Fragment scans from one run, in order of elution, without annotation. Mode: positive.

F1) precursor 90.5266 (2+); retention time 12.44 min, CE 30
high (> 30 %)	62.9826; 127.4435; 144.3321; 159.3039

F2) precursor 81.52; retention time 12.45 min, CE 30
high (> 30 %)	54.0347
mid (5–30 %)	53.2812; 56.6768; 57.2475; 64.0648; 65.7191; 71.8284

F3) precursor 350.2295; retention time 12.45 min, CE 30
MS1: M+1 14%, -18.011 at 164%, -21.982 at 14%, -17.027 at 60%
high (> 30 %)	350.2319
mid (5–30 %)	70.9280; 158.8815; 283.8076; 286.7072
low (≤ 5 %)	133.9245

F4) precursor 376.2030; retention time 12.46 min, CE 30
high (> 30 %)	376.2029
mid (5–30 %)	61.9495; 89.9149; 96.9033; 227.1669

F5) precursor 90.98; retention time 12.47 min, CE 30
high (> 30 %)	69.3621; 74.2744

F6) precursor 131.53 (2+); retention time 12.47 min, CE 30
high (> 30 %)	76.5161; 85.5213; 87.0047; 88.0050; 88.0239; 97.0104; 97.0293; 98.0078; 99.5129
mid (5–30 %)	96.0102

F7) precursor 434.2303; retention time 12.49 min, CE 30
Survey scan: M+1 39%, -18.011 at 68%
high (> 30 %)	77.0427; 91.0583; 93.0376; 105.0737
mid (5–30 %)	75.0271; 79.0217; 100.0585; 119.0873; 337.2041; 389.9568

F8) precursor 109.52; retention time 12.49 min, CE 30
high (> 30 %)	87.0050
mid (5–30 %)	96.0104
low (≤ 5 %)	77.9994; 86.0074

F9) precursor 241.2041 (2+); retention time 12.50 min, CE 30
high (> 30 %)	54.0207; 58.0658; 63.9195; 78.7234; 113.2792; 125.8998; 200.2378; 342.2632; 355.8300

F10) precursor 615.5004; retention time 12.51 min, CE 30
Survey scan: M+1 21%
high (> 30 %)	66.9915; 81.0706; 133.1016; 147.1175; 162.0676; 261.2186; 337.2712; 475.3857

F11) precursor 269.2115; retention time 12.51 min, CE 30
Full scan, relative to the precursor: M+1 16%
high (> 30 %)	57.0708; 71.0863; 81.0706; 135.0807; 141.1275; 251.2018
mid (5–30 %)	67.0550; 93.0706; 107.0862; 123.1170

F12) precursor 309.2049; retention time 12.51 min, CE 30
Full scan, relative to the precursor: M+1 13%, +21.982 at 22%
high (> 30 %)	121.1018; 148.9774; 225.8495; 309.2048

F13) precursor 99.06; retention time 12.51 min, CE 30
high (> 30 %)	57.0457
low (≤ 5 %)	58.0298; 83.0136; 83.0862

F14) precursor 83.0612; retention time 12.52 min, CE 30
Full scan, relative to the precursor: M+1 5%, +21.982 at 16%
high (> 30 %)	51.5798; 53.5720; 56.2486; 57.0722; 73.3699; 77.2963; 83.0611

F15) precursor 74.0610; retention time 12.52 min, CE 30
high (> 30 %)	56.0505; 74.0609
mid (5–30 %)	57.0345
low (≤ 5 %)	58.0403; 58.1178; 59.2961

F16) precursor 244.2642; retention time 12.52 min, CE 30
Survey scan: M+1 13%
high (> 30 %)	244.2639
mid (5–30 %)	62.0610; 92.9994; 93.0374; 178.2036

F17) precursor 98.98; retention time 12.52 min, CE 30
high (> 30 %)	57.0457

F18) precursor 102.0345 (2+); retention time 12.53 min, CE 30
high (> 30 %)	59.0614; 60.0453
mid (5–30 %)	56.9659; 61.0405; 61.0487; 76.5160; 88.0240
low (≤ 5 %)	79.0186

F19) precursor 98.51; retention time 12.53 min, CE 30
high (> 30 %)	57.0457
low (≤ 5 %)	56.0505; 58.0298

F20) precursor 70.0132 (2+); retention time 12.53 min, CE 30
high (> 30 %)	59.4933; 68.1441; 93.3717

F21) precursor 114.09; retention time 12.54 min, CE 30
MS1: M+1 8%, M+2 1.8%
high (> 30 %)	71.0299; 80.0351; 114.0920
low (≤ 5 %)	62.0246; 69.0708; 83.0390; 91.0018; 94.0457

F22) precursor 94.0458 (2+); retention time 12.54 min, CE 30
high (> 30 %)	71.0299; 80.0351
mid (5–30 %)	59.5219; 68.5272; 71.5306; 72.0288; 80.5356; 81.0339; 82.5379; 91.5431

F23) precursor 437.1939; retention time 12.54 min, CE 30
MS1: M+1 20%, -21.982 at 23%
high (> 30 %)	437.1946
low (≤ 5 %)	61.7129; 64.7822; 72.8551; 96.2941; 103.2706; 103.7171; 118.3281; 224.1146

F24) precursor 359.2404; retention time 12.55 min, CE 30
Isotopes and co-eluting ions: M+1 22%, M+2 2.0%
high (> 30 %)	359.2413
low (≤ 5 %)	88.0161; 162.8068; 309.9491

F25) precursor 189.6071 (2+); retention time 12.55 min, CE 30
high (> 30 %)	149.0233; 163.0277; 186.0435
mid (5–30 %)	52.1107; 69.0706; 130.0663; 148.0870; 166.9889; 167.9666; 268.4030

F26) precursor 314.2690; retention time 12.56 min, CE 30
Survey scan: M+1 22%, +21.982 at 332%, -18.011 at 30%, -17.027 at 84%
high (> 30 %)	57.0708; 71.0864; 81.0706; 83.0864; 95.0862; 109.1014; 121.1018
mid (5–30 %)	123.1177; 139.1113; 141.1274

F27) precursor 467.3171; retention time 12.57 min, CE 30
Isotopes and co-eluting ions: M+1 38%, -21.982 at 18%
high (> 30 %)	92.1061; 467.3171
mid (5–30 %)	67.0764; 70.9784; 392.8207

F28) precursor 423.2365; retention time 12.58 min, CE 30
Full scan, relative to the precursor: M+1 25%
high (> 30 %)	93.0375; 423.2337
mid (5–30 %)	64.9350; 136.8775; 152.9203; 158.8267; 178.7894; 200.8259; 221.8445

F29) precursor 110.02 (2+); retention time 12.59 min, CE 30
high (> 30 %)	87.0048
mid (5–30 %)	86.5065; 87.5066; 96.0103; 97.0106; 98.5130; 113.9645; 131.9748
low (≤ 5 %)	76.5159; 77.9994

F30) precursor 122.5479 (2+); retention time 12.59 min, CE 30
high (> 30 %)	56.9659; 79.0189; 88.0242
mid (5–30 %)	67.5108; 70.0135; 76.5162; 88.5261; 90.5266; 97.0294; 99.5319

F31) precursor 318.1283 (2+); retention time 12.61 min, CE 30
high (> 30 %)	64.2588; 83.0857; 107.7387; 132.6181; 215.8895; 257.1651; 280.4101; 329.0430; 364.8210; 572.6039

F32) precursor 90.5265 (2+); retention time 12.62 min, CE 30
high (> 30 %)	72.0817; 108.3224; 116.8684

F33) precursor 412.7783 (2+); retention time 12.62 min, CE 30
high (> 30 %)	86.0972; 319.1943; 337.2057; 506.3627; 507.3668
mid (5–30 %)	163.0159; 338.2097; 447.2878; 527.4342; 721.8032

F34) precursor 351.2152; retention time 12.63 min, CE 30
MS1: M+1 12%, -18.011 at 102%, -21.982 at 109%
high (> 30 %)	310.2368; 351.2136
mid (5–30 %)	56.0575; 92.9087; 136.1210; 187.8830; 287.9636; 318.3692

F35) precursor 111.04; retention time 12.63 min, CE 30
high (> 30 %)	87.0048
mid (5–30 %)	88.0053; 96.0102; 97.0103
low (≤ 5 %)	56.9657; 70.0662; 88.0237; 98.0080

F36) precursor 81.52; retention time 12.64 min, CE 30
high (> 30 %)	54.0348
mid (5–30 %)	53.3530

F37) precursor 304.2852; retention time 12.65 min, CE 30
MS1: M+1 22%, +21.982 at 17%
high (> 30 %)	256.2643; 304.2851
mid (5–30 %)	58.0660; 74.0609; 122.0815
low (≤ 5 %)	57.0710; 71.0865; 88.0766; 90.9776; 257.2681

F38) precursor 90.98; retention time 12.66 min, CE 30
high (> 30 %)	62.9827; 72.0815

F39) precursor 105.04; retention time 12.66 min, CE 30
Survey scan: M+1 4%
high (> 30 %)	64.0168
mid (5–30 %)	58.0661; 60.0818

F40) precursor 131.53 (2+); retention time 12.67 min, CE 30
high (> 30 %)	76.5161; 85.5213; 87.0049; 88.0050; 88.0240; 97.0103; 97.0293; 98.0080; 99.5129
mid (5–30 %)	98.5129

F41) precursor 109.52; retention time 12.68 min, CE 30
high (> 30 %)	87.0050
mid (5–30 %)	86.0073; 96.0103
low (≤ 5 %)	77.9995

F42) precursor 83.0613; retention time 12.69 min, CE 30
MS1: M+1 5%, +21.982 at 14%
high (> 30 %)	83.0611
mid (5–30 %)	71.0218; 77.8733

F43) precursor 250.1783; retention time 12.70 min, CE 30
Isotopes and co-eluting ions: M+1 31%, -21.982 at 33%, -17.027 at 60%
high (> 30 %)	73.6665; 76.2687; 84.9603; 169.5598; 206.1469

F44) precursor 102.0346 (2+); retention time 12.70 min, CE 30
high (> 30 %)	59.0615; 60.0453
mid (5–30 %)	56.9659; 61.0406; 88.0240
low (≤ 5 %)	61.0488; 76.5161

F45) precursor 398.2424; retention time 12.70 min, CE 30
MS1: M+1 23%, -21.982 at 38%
high (> 30 %)	398.2415
low (≤ 5 %)	56.9857; 59.0615; 128.1499; 197.9917; 354.6811

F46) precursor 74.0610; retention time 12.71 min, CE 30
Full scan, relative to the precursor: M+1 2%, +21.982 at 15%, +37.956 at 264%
high (> 30 %)	56.0505; 74.0609
mid (5–30 %)	57.0345
low (≤ 5 %)	57.0712; 70.6243

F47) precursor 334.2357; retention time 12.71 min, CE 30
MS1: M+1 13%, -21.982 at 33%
high (> 30 %)	334.2361
low (≤ 5 %)	95.0863; 104.9092; 131.0527; 164.0456; 176.9436

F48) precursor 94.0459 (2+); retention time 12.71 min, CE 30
high (> 30 %)	71.0300; 80.0352
mid (5–30 %)	59.5222; 68.5274; 71.5307; 72.0289; 80.5358; 81.0338; 82.5380; 91.5429

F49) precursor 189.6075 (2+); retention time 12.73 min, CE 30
high (> 30 %)	69.0708; 163.0284; 181.0383; 186.0447
mid (5–30 %)	71.0867; 85.1022; 92.1052; 111.1176; 166.9884; 204.0543

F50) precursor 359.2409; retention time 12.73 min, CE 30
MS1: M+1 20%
high (> 30 %)	359.2417
low (≤ 5 %)	88.9116; 111.9506; 231.7582

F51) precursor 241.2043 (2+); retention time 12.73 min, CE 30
high (> 30 %)	58.0661; 81.0706; 95.0863; 171.0159; 200.2382; 342.2653; 348.0216; 367.6597; 418.7547; 428.2688

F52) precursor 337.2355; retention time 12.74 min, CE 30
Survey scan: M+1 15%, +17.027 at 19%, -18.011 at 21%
high (> 30 %)	81.0708; 92.0993; 337.2377
mid (5–30 %)	56.9354; 67.0552; 95.0863; 149.0714; 297.7684

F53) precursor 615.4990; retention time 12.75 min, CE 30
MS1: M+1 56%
high (> 30 %)	67.0550; 81.0706; 95.0861; 121.1018; 146.0073; 358.2889; 382.0944; 401.0936; 428.5038; 526.6968

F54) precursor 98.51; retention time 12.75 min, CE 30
high (> 30 %)	57.0457
low (≤ 5 %)	56.0505; 58.0298

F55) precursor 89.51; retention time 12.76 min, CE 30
high (> 30 %)	72.0817
mid (5–30 %)	55.0552; 71.0694; 72.0452

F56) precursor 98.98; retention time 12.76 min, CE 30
high (> 30 %)	57.0457
low (≤ 5 %)	58.0298; 83.0137

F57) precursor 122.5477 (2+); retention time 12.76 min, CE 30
high (> 30 %)	56.9658; 79.0186; 88.0239
mid (5–30 %)	67.5106; 70.0133; 76.5159; 90.5264; 97.0291; 99.5316
low (≤ 5 %)	88.5258

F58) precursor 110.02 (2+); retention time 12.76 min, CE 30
high (> 30 %)	87.0046
mid (5–30 %)	69.0708; 87.5062; 96.0101; 98.5127; 113.9642; 131.9746
low (≤ 5 %)	76.5161; 85.5211; 86.5062

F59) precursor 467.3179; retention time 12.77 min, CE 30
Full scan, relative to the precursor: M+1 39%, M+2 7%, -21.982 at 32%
high (> 30 %)	104.1076; 184.0735; 467.3210
mid (5–30 %)	58.0215; 117.9630; 129.9075; 457.8825

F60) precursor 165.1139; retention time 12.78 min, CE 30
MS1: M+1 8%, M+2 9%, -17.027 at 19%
high (> 30 %)	107.0611; 120.0813; 124.0873; 148.0872
mid (5–30 %)	125.0715; 125.0830; 142.0256; 142.9681; 165.1139
low (≤ 5 %)	141.9789

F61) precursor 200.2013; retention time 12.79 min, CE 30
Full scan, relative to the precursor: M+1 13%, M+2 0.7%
high (> 30 %)	200.2015
mid (5–30 %)	71.0864
low (≤ 5 %)	57.0707; 69.0707; 72.0451; 74.0608; 85.1019; 114.0918; 144.1386; 158.1546

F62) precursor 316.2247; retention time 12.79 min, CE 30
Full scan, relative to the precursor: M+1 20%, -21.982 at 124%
high (> 30 %)	316.2241
mid (5–30 %)	55.0551; 60.0452; 70.9473; 72.8773; 208.0719; 215.9982; 229.8612

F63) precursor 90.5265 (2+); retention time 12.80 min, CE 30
high (> 30 %)	72.0817; 88.8322; 142.1581

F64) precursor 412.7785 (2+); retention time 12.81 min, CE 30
high (> 30 %)	86.0973; 319.1953; 337.2065; 506.3615
mid (5–30 %)	125.0002; 163.0167; 165.9391; 338.2091; 447.2908; 507.3661

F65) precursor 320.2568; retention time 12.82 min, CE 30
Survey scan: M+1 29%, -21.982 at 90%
high (> 30 %)	320.2563
mid (5–30 %)	66.8162; 94.9031; 175.5439; 182.7521; 222.0636

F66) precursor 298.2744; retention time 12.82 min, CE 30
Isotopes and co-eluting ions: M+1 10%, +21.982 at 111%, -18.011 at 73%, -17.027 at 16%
high (> 30 %)	69.0708; 81.0709; 95.0863; 97.1018; 107.0859; 109.1019; 135.0808; 161.1323; 280.2651
mid (5–30 %)	83.0865

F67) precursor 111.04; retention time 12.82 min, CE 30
high (> 30 %)	87.0048
mid (5–30 %)	69.0708; 96.0103; 97.0102
low (≤ 5 %)	56.9658; 70.0657

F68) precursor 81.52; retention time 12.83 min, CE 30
high (> 30 %)	54.0348
mid (5–30 %)	68.7803; 72.7137

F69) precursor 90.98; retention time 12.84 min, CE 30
high (> 30 %)	62.8316; 62.9824; 67.2358; 72.0819

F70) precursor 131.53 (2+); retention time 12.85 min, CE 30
high (> 30 %)	76.5159; 87.0047; 88.0048; 88.0239; 97.0101; 97.0290; 98.0078; 99.5127
mid (5–30 %)	85.5211; 108.5179

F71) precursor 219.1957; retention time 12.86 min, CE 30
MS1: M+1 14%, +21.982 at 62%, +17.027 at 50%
high (> 30 %)	55.0552; 57.0708; 89.0604; 101.0968
mid (5–30 %)	83.0862; 107.0710

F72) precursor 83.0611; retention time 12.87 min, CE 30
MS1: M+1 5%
high (> 30 %)	66.6495; 76.4297; 77.4042; 83.0613

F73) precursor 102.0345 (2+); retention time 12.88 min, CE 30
high (> 30 %)	60.0452
mid (5–30 %)	56.9657; 59.0614; 61.0406
low (≤ 5 %)	61.0486; 88.0240

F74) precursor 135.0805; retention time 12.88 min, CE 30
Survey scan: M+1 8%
high (> 30 %)	107.0861
mid (5–30 %)	91.0549; 105.0703; 108.0893; 109.0657; 119.0612; 135.0807
low (≤ 5 %)	73.0656; 79.0549

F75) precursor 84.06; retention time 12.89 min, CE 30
high (> 30 %)	64.1464

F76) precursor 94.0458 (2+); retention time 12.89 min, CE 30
high (> 30 %)	71.0298; 80.0350
mid (5–30 %)	59.5220; 68.5272; 71.5304; 72.0287; 80.5355; 81.0338; 82.5377
low (≤ 5 %)	54.0347

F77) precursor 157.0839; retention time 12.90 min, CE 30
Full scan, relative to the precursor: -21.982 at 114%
high (> 30 %)	58.2311; 69.0707; 77.2567; 79.3538; 83.4188; 84.8087; 112.0759; 121.2363; 139.0761

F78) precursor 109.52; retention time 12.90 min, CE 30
high (> 30 %)	87.0047
mid (5–30 %)	77.9991; 96.0100
low (≤ 5 %)	86.0070

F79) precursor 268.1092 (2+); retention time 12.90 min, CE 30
high (> 30 %)	135.0806; 169.0516; 178.0573
mid (5–30 %)	107.0860; 156.0438; 160.0460; 169.5533; 180.5594; 227.0819; 236.0879

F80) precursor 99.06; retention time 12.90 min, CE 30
high (> 30 %)	57.0458
low (≤ 5 %)	58.0299; 72.0453; 83.0864

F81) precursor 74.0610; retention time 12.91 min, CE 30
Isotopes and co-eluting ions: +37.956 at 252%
high (> 30 %)	56.0506; 74.0610
mid (5–30 %)	57.0346
low (≤ 5 %)	58.0297; 58.7971

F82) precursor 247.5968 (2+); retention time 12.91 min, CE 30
high (> 30 %)	124.0873; 135.0809
mid (5–30 %)	107.0863; 125.0911; 156.0448; 160.0464; 169.0524; 169.5536; 178.0575

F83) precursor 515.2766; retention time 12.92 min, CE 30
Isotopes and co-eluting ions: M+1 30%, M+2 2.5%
high (> 30 %)	101.0714
mid (5–30 %)	59.0613; 60.0453

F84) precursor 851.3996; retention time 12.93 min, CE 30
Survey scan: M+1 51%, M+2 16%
high (> 30 %)	437.1944
mid (5–30 %)	438.1975

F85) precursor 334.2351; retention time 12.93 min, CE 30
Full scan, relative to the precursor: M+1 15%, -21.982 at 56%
high (> 30 %)	334.2354
low (≤ 5 %)	204.8515; 311.9424

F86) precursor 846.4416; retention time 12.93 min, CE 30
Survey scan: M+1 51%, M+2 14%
high (> 30 %)	119.0858; 135.0806
low (≤ 5 %)	120.0894; 129.0550; 147.0647

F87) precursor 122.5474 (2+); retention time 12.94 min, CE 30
high (> 30 %)	79.0187; 88.0240
mid (5–30 %)	56.9658; 67.5107; 76.5160; 90.5265; 97.0292; 99.5317
low (≤ 5 %)	58.5054; 70.0134

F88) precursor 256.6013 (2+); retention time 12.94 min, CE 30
high (> 30 %)	57.0708; 92.0986; 107.0862; 135.0809; 159.0210
mid (5–30 %)	77.0768; 81.0700; 85.6721; 421.2526; 467.5455

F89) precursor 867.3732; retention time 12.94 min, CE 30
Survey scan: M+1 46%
high (> 30 %)	453.1670
mid (5–30 %)	454.1752

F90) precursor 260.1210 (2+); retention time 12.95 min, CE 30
high (> 30 %)	135.0804; 161.0635; 190.9626
mid (5–30 %)	107.0864; 161.5648; 172.9531; 202.8042; 211.0819; 330.1672; 359.0096

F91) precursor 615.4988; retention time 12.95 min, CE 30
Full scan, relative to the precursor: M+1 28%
high (> 30 %)	81.0706; 95.0863; 107.0863; 109.1023; 119.0861; 135.1167; 156.1115; 326.0910; 417.1369; 567.0275

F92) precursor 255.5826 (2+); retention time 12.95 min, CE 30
high (> 30 %)	107.0863; 135.0810; 159.0210
mid (5–30 %)	57.0711; 81.0709; 92.1057; 95.0863; 206.7759; 225.0210; 280.1758

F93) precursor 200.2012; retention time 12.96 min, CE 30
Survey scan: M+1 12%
high (> 30 %)	200.2013
mid (5–30 %)	71.0863
low (≤ 5 %)	57.0708; 72.0451; 74.0608; 85.1018; 114.0916; 128.9508; 146.9616; 158.1541

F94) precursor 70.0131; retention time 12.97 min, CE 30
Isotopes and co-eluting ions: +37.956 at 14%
high (> 30 %)	53.4167

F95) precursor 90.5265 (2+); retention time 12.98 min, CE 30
high (> 30 %)	61.9211; 62.9827; 72.0816; 87.6128; 92.1050; 119.3527; 124.1089

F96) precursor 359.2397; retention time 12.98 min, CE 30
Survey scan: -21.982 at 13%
high (> 30 %)	359.2415
low (≤ 5 %)	99.0231; 197.0721; 284.9843; 307.2746

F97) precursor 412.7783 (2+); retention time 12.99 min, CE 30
high (> 30 %)	86.0975; 319.1956; 337.2071; 506.3619
mid (5–30 %)	163.0164; 338.2081; 355.2173; 447.2840; 507.3631; 609.1768

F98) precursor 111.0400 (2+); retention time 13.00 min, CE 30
high (> 30 %)	87.0047; 96.0103
mid (5–30 %)	76.5160; 85.5212; 87.5062; 88.0049; 88.5038; 97.0104; 113.9643; 131.9742

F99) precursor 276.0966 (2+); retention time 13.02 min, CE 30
high (> 30 %)	107.0858; 135.0808
mid (5–30 %)	92.1055; 161.4497; 225.0212; 303.2778; 353.1468; 373.3081; 373.9113; 426.2745

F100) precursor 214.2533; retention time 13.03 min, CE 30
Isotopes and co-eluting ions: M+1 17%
high (> 30 %)	214.2534
mid (5–30 %)	57.0707; 109.1015
low (≤ 5 %)	129.1283; 154.1080; 197.8859

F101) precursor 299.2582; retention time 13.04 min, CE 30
high (> 30 %)	57.0709; 69.0345; 69.0709; 71.0865; 81.0707; 83.0863; 95.0863; 107.0864; 109.1019; 135.0810

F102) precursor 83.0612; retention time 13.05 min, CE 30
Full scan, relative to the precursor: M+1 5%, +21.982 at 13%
high (> 30 %)	52.7255; 68.3850; 75.6251; 83.0612

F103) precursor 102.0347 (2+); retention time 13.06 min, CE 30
high (> 30 %)	59.0616; 60.0454
mid (5–30 %)	56.9660; 61.0407; 61.0489
low (≤ 5 %)	76.5162; 88.0243

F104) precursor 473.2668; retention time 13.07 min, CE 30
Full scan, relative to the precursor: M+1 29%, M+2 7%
high (> 30 %)	59.0615

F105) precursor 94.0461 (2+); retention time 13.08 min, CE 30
high (> 30 %)	71.0300; 80.0353
mid (5–30 %)	54.0349; 59.5221; 68.5274; 71.5305; 72.0289; 80.5365; 81.0340; 82.5380

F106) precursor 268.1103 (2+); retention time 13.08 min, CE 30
high (> 30 %)	90.9775; 135.0810; 169.0522; 178.0581
mid (5–30 %)	81.0707; 107.0865; 119.0861; 160.0466; 169.5545; 236.0884

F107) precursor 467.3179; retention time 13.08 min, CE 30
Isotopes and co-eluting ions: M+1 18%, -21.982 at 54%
high (> 30 %)	467.3169
mid (5–30 %)	58.2472; 66.8007; 74.4164; 82.1507; 86.6513; 87.3115; 123.6243

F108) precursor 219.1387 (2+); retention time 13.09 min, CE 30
high (> 30 %)	57.0709; 89.0604; 101.0969; 107.0711; 172.9534; 178.1124; 196.1234
mid (5–30 %)	55.0550; 187.1179; 190.9641

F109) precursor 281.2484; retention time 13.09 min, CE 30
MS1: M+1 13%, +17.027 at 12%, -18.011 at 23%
high (> 30 %)	57.0709; 67.0553; 69.0710; 81.0706; 83.0866; 95.0865; 97.1021; 107.0862; 109.1021; 135.0810

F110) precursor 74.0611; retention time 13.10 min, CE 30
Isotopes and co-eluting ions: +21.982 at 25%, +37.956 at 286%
high (> 30 %)	56.0507; 74.0611
mid (5–30 %)	57.0346
low (≤ 5 %)	57.0709; 58.0297; 59.8418; 65.2608

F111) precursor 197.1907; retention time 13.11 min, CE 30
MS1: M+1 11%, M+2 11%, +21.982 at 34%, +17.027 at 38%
high (> 30 %)	57.0344; 71.0864; 81.0709; 83.0864; 85.0661; 95.0862; 109.1021; 113.9642; 123.1179; 131.9750

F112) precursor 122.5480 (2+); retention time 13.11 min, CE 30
high (> 30 %)	56.9659; 79.0187; 88.0241
mid (5–30 %)	67.5107; 70.0134; 76.5161; 88.5259; 90.5266; 97.0293; 99.5318

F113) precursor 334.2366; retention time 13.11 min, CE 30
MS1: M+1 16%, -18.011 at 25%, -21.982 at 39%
high (> 30 %)	334.2363
mid (5–30 %)	193.0841
low (≤ 5 %)	119.0868

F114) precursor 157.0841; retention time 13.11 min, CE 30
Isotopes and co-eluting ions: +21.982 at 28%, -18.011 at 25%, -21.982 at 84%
high (> 30 %)	97.0655; 112.0772; 132.1736; 137.0309; 157.0839

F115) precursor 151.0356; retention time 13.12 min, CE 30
high (> 30 %)	87.0053; 88.0057; 88.0246; 97.0108
mid (5–30 %)	97.0299; 106.0164; 111.0218; 118.0372; 128.0206; 133.9760

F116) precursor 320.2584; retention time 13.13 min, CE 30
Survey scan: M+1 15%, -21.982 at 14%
high (> 30 %)	320.2600
mid (5–30 %)	74.9337; 92.0992; 230.9172

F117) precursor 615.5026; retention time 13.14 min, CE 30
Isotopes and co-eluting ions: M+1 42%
high (> 30 %)	95.0864; 109.1022; 121.1021; 133.1016; 147.1162; 159.1168; 261.2225; 412.6937; 447.2368; 479.0750

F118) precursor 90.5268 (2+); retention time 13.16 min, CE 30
high (> 30 %)	72.0818; 79.7306; 157.4789; 170.1460

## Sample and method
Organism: Zea mays
MS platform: Thermo Q Exactive Orbitrap
Material: Maize kernel
Method: positive mode
Treatment: control temperature (normal day / normal night)
Time: 16 days after pollination
Run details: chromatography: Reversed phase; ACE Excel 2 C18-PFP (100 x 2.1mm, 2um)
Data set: 2014 Biotron Experiment Metabolites
